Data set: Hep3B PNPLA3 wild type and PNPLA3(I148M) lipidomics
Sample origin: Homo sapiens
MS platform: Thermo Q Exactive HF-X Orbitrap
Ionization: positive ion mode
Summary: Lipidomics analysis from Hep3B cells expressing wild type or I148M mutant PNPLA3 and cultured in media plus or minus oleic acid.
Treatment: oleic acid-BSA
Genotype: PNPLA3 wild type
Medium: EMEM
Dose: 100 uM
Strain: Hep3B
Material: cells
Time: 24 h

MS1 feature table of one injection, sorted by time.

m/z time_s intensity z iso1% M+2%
683.6565 1207 2.0e6 - - -
203.5040 1207 1.7e6 - - -
940.8252 1207 1.7e6 - - -
1820.5750 1207 1.4e6 - - -
369.3514 1207 1.1e6 - - -
907.7733 1208 6.7e6 1 66 -
955.7705 1208 5.1e6 - - -
1811.5139 1208 2.6e6 - - -
920.7174 1208 2.3e6 - - -
231.4532 1208 2.2e6 - - -
955.8181 1208 2.1e6 - - -
1884.6059 1209 4.2e6 1 66 -
933.7890 1209 3.7e6 1 63 -
890.9585 1209 2.9e6 - - -
237.6999 1209 2.0e6 - - -
942.3026 1209 1.6e6 - - -
651.5339 1210 6.2e6 1 50 -
881.7508 1210 4.7e6 - - -
1704.5099 1211 4.5e6 - - -
904.7957 1212 5.0e6 - - -
931.8137 1212 2.6e6 - - -
875.8665 1213 5.4e6 - - -
1711.4801 1213 4.7e6 1 59 -
867.2636 1213 7.4e6 1 63 -
882.4034 1213 6.7e6 - - -
856.0496 1213 6.6e6 1 62 -
841.5829 1213 5.8e6 - - -
1634.5208 1213 5.3e6 - - -
883.4183 1213 4.6e6 - - -
842.5738 1213 4.2e6 - - -
857.7582 1213 3.8e6 - - -
218.6981 1213 3.6e6 - - -
212.1886 1213 3.2e6 - - -
214.4075 1214 7.4e6 - - -
875.6882 1214 6.7e6 - - -
218.6921 1214 3.7e6 - - -
212.1938 1214 3.2e6 - - -
218.9432 1214 2.7e6 - - -
702.6503 1214 2.3e6 - - -
827.7097 1215 3.9e6 - - -
1732.6804 1215 3.1e6 - - -
212.4392 1215 2.5e6 - - -
1602.4637 1216 4.8e6 - - -
893.9340 1217 3.5e6 - - -
214.4118 1218 5.7e6 - - -
892.9438 1218 4.8e6 - - -
1781.5546 1218 4.2e6 1 132 -
1833.5844 1218 3.9e6 1 135 -
905.8043 1218 2.4e6 - - -
884.7758 1218 2.4e6 - - -
1807.5680 1219 5.3e6 - - -
1787.5800 1219 2.2e6 - - -
900.8826 1220 6.0e6 1 57 -
860.7677 1220 4.5e6 1 67 -
1737.4965 1220 4.3e6 - - -
931.8163 1221 3.2e6 - - -
1719.5364 1222 6.4e6 - - -
1693.5203 1222 4.4e6 1 136 93
922.7343 1222 2.7e6 - - -
1668.5074 1222 2.3e6 - - -
916.8313 1222 2.0e6 - - -
839.7801 1223 3.8e6 - - -
895.7143 1223 3.6e6 1 86 -
1788.5294 1223 2.1e6 1 132 97
963.9060 1223 1.8e6 - - -
1816.5464 1223 1.4e6 - - -
909.7822 1223 5.8e6 1 57 -
982.8401 1223 4.6e6 - - -
883.7740 1223 3.6e6 - - -
1026.8450 1223 3.4e6 - - -
614.4833 1223 1.5e6 - - -
956.8250 1224 5.7e6 1 72 -
947.7426 1224 4.3e6 1 53 -
921.7295 1224 3.2e6 - - -
918.6198 1224 1.7e6 - - -
231.6998 1224 1.6e6 - - -
683.6081 1226 3.8e6 - - -
746.6596 1226 2.6e6 - - -
896.5988 1226 2.5e6 - - -
1751.5125 1226 2.0e6 - - -
313.3209 1226 1.6e6 - - -
1720.5400 1227 8.1e6 1 71 35
944.8250 1227 6.7e6 1 57 -
887.7883 1227 5.9e6 - - -
909.7309 1227 3.7e6 1 71 -
1848.6026 1227 3.5e6 - - -
1054.8793 1227 3.4e6 1 100 -
665.6544 1227 3.4e6 1 61 -
699.6028 1227 3.3e6 1 48 -
985.8808 1227 2.6e6 - - -
617.5493 1227 2.1e6 - - -
526.4308 1227 1.9e6 - - -
570.4572 1227 1.9e6 - - -
881.1011 1227 1.6e6 - - -
664.4555 1227 1.5e6 - - -
1778.5280 1227 1.3e6 - - -
918.8117 1228 5.7e6 1 54 27
222.1959 1228 2.4e6 - - -
687.6297 1228 2.4e6 - - -
222.2022 1228 1.7e6 - - -
